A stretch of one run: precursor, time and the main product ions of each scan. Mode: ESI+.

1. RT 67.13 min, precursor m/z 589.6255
137.1580 5
151.1455 9
165.1061 4
179.2314 5
193.1109 9
533.6718 5
551.7240 6
553.5806 9
571.6201 100
572.6088 9

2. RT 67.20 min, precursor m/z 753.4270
339.9796 25
361.3543 38
379.3505 100
392.2684 13
393.3926 13
696.5509 48
697.5826 31
734.8143 26
735.7878 67
736.4878 28

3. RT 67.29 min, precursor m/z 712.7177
412.3259 8
413.3177 8
439.3621 8
579.5062 11
586.5172 6
654.7479 6
655.6132 10
656.5375 100
694.7102 26
695.6246 11

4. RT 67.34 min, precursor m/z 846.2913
149.0449 17
184.0734 100
185.0770 8
207.0323 7
221.0844 39
225.0430 24
239.0949 12
281.0510 14
295.1029 8
299.0617 11

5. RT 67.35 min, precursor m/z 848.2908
149.0449 51
184.0734 100
221.0844 93
222.0848 21
223.0810 20
225.0430 58
239.0950 32
281.0509 28
295.1031 19
299.0616 21

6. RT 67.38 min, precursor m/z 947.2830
599.5854 51
613.5335 46
649.5977 32
875.8286 27
887.7350 28
893.7505 51
910.9252 36
911.8315 49
928.9054 80
929.9112 100

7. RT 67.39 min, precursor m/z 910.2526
355.1176 39
356.1281 34
357.0820 48
429.1227 43
430.1332 50
431.1156 100
432.0971 50
433.1321 39
892.0400 35
893.1370 32

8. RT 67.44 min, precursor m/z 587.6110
149.0681 5
167.0680 10
177.1327 5
191.1852 12
233.2076 4
529.6099 10
531.5471 5
551.5580 9
569.5784 100
570.5378 5

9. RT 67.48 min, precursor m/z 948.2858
109.0994 3
124.9999 5
184.0735 100
185.0759 5
264.2679 5

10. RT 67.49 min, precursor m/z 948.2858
601.6181 36
602.6443 19
613.6815 32
615.6971 24
649.5999 20
651.5662 37
896.0248 40
913.6453 49
931.0261 92
932.0120 100

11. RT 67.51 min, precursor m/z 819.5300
184.0212 6
321.9719 15
445.4874 58
463.4808 100
634.6552 5
800.9031 3
801.8773 7
802.5345 14

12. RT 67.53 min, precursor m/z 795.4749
339.9954 17
393.4802 5
403.4286 50
421.4351 100
493.5861 4
654.6108 4
739.7122 6
776.9391 9
777.9114 24
778.5887 16

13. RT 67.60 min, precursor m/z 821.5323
322.0918 10
323.8779 16
447.4799 55
463.5202 100
465.4982 91
482.5887 5
636.6871 6
761.7017 5
803.6736 37
804.5555 47

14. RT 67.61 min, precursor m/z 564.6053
545.6407 22
546.6709 100
547.6163 40

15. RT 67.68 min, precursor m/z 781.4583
340.0162 15
389.4401 39
392.4467 4
407.4506 100
725.1532 4
725.7872 9
746.8647 3
762.9900 9
763.8607 19
764.5154 21

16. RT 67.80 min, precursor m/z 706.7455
95.0853 3
97.1008 3
109.1011 3
111.1166 3
123.1168 3
184.0734 100
398.3987 3
688.7032 5
706.7474 28

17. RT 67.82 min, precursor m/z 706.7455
183.9947 17
594.5992 4
646.7162 6
648.7653 9
660.8228 4
661.8507 4
670.6010 8
671.6674 6
688.7270 100
689.7337 54

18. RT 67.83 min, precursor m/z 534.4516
264.2735 44
265.3150 57
266.3148 65
280.2771 23
308.3620 100
490.4581 22
504.6001 63
515.7701 20
516.6165 93
517.5175 27

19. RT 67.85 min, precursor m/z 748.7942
184.0549 23
364.3138 10
607.6033 7
690.8138 8
692.8218 8
702.0126 10
712.9584 11
713.8421 24
730.8195 69
731.7880 100

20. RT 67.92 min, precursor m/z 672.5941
149.9931 6
284.3236 100
402.2625 10
420.2872 37
654.6841 6
655.6150 3

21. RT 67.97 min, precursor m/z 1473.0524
575.7672 30
662.7753 25
853.6033 33
872.8087 45
879.6362 42
880.6840 51
897.7303 31
898.5946 55
1018.7888 25
1455.1888 100

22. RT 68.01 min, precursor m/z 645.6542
95.0852 29
97.1009 26
109.1010 48
111.1166 20
123.1167 41
137.1325 33
151.1481 19
165.1638 14
183.1379 14
645.6447 100

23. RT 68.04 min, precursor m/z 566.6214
267.2949 6
282.3192 31
298.3633 5
300.3439 100
326.4051 4
328.3840 6
356.3915 5
547.9216 5
548.8065 31
549.6241 46

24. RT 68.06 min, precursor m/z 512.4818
511.9578 11
512.5880 100

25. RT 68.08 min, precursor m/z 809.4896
339.9344 15
417.3985 51
435.4048 100
753.6430 5
790.9385 5
791.7947 9
792.4756 15

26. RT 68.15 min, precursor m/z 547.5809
137.1147 11
151.1618 18
193.2339 13
306.2827 23
307.3669 15
379.4099 10
393.3737 13
421.4377 15
529.5754 100
530.6093 53

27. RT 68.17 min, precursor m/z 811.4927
339.9957 18
417.3967 52
418.4764 31
419.4433 42
435.4440 95
436.4457 77
437.4412 100
792.5427 12
793.6815 34
794.5070 32

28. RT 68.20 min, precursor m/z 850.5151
184.0214 38
495.3345 41
549.5176 35
577.6169 35
661.7064 22
794.6701 53
815.8163 41
831.9232 24
832.9083 100
833.8724 45

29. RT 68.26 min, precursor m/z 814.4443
184.0757 21
476.5208 7
521.5344 22
543.4779 11
569.5049 8
629.5917 23
795.8832 21
796.8837 21
797.7754 33
814.4539 100

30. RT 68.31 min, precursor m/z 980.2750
149.0450 71
221.0845 97
225.0432 54
239.0948 32
281.0511 100
299.0619 79
341.0177 91
355.0702 95
359.0286 78
415.0367 46

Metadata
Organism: Homo sapiens
Mass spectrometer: LTQ Orbitrap Velos
Treatment: icMERS-CoV infection
Time: 24 h
Method: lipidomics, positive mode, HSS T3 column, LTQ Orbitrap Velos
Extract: MPLEx chloroform phase (lipids)
Material: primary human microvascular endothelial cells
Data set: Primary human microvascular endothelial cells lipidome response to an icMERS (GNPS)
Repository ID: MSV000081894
